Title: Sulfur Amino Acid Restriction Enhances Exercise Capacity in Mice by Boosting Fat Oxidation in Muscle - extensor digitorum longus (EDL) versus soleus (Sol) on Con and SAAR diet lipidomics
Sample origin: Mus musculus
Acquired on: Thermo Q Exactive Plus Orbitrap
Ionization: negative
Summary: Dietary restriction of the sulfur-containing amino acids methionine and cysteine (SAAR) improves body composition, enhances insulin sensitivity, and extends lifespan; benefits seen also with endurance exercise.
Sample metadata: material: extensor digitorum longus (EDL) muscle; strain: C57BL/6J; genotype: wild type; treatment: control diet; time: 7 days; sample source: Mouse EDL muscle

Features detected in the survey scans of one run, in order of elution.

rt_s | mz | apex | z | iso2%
875 | 886.510 | 1.9e5 | 1 | -
875 | 995.784 | 1.7e5 | - | -
875 | 449.254 | 1.6e5 | - | -
875 | 271.228 | 1.6e5 | - | -
875 | 659.549 | 1.5e5 | - | -
875 | 955.846 | 1.5e5 | 1 | -
875 | 257.240 | 1.4e5 | - | -
875 | 578.268 | 1.4e5 | - | -
875 | 740.589 | 1.4e5 | - | -
875 | 906.629 | 1.3e5 | - | -
875 | 263.950 | 1.2e5 | - | -
875 | 603.441 | 1.2e5 | - | -
875 | 761.933 | 1.1e5 | - | -
875 | 288.995 | 1.1e5 | - | -
875 | 694.557 | 1.0e5 | - | -
875 | 213.186 | 9.8e4 | - | -
875 | 337.205 | 9.7e4 | - | -
875 | 808.599 | 9.5e4 | - | -
875 | 255.104 | 9.3e4 | - | -
876 | 501.395 | 5.2e5 | 1 | -
876 | 804.515 | 4.3e5 | 1 | -
876 | 856.607 | 2.4e5 | 1 | -
876 | 798.528 | 2.2e5 | - | -
876 | 752.580 | 2.1e5 | - | -
876 | 254.221 | 9.6e4 | - | -
876 | 297.280 | 8.5e4 | - | -
876 | 283.112 | 7.4e4 | - | -
878 | 836.533 | 1.1e5 | - | -
878 | 731.608 | 1.0e5 | - | -
878 | 734.568 | 9.7e4 | - | -
878 | 280.236 | 7.3e4 | - | -
878 | 202.903 | 6.6e4 | - | -
879 | 298.943 | 2.4e5 | - | -
879 | 950.565 | 1.2e5 | - | -
879 | 365.267 | 1.1e5 | - | -
879 | 625.428 | 9.7e4 | - | -
879 | 229.144 | 9.4e4 | - | -
879 | 229.108 | 8.4e4 | - | -
879 | 257.103 | 7.8e4 | - | -
879 | 215.129 | 7.2e4 | - | -
879 | 791.709 | 6.7e4 | - | -
881 | 878.592 | 6.0e5 | 1 | -
881 | 895.579 | 5.8e5 | 1 | -
881 | 536.504 | 3.3e5 | 1 | -
881 | 561.326 | 2.4e5 | 1 | -
881 | 862.594 | 2.4e5 | 1 | -
881 | 770.569 | 2.4e5 | - | -
881 | 721.672 | 2.2e5 | 1 | -
881 | 411.384 | 1.3e5 | - | -
881 | 719.655 | 1.0e5 | - | -
881 | 315.145 | 7.3e4 | - | -
881 | 897.625 | 6.8e4 | - | -
882 | 773.208 | 1.8e5 | - | -
882 | 779.546 | 1.7e5 | - | -
882 | 845.386 | 1.7e5 | - | -
882 | 771.831 | 1.4e5 | - | -
882 | 661.614 | 8.4e4 | - | -
882 | 292.025 | 6.9e4 | - | -
883 | 561.453 | 2.6e5 | 1 | -
883 | 869.419 | 1.3e5 | - | -
883 | 690.961 | 8.7e4 | - | -
885 | 449.436 | 2.9e5 | 1 | -
885 | 793.627 | 1.9e5 | - | -
885 | 794.571 | 1.7e5 | - | -
885 | 890.637 | 1.6e5 | 1 | -
885 | 649.614 | 1.3e5 | - | -
885 | 836.419 | 1.1e5 | - | -
885 | 551.394 | 1.0e5 | - | -
885 | 736.226 | 6.8e4 | - | -
886 | 778.595 | 5.9e5 | 1 | 22
886 | 535.356 | 4.5e5 | 1 | 32
886 | 797.603 | 3.3e5 | - | -
886 | 847.579 | 2.7e5 | - | -
886 | 671.574 | 2.4e5 | 1 | -
886 | 846.566 | 2.3e5 | - | -
886 | 453.395 | 1.8e5 | - | -
886 | 771.573 | 1.4e5 | - | -
886 | 904.286 | 1.2e5 | - | -
886 | 441.250 | 1.2e5 | - | -
886 | 705.641 | 8.7e4 | - | -
886 | 285.134 | 7.1e4 | - | -
886 | 679.590 | 6.8e4 | - | -
888 | 369.301 | 3.7e5 | 1 | -
888 | 871.572 | 2.9e5 | - | -
888 | 621.474 | 2.9e5 | 1 | -
888 | 381.229 | 2.2e5 | - | -
888 | 854.592 | 2.0e5 | 1 | -
888 | 897.587 | 1.2e5 | - | -
888 | 914.327 | 1.1e5 | - | -
888 | 867.659 | 1.1e5 | - | -
888 | 709.644 | 9.6e4 | - | -
888 | 273.098 | 9.1e4 | - | -
888 | 283.191 | 8.8e4 | - | -
888 | 796.591 | 7.9e4 | - | -
888 | 873.585 | 7.1e4 | - | -
888 | 201.113 | 6.8e4 | - | -
888 | 241.181 | 6.7e4 | - | -
888 | 587.526 | 6.3e4 | - | -
888 | 744.288 | 6.3e4 | - | -
889 | 918.622 | 5.0e5 | 1 | -
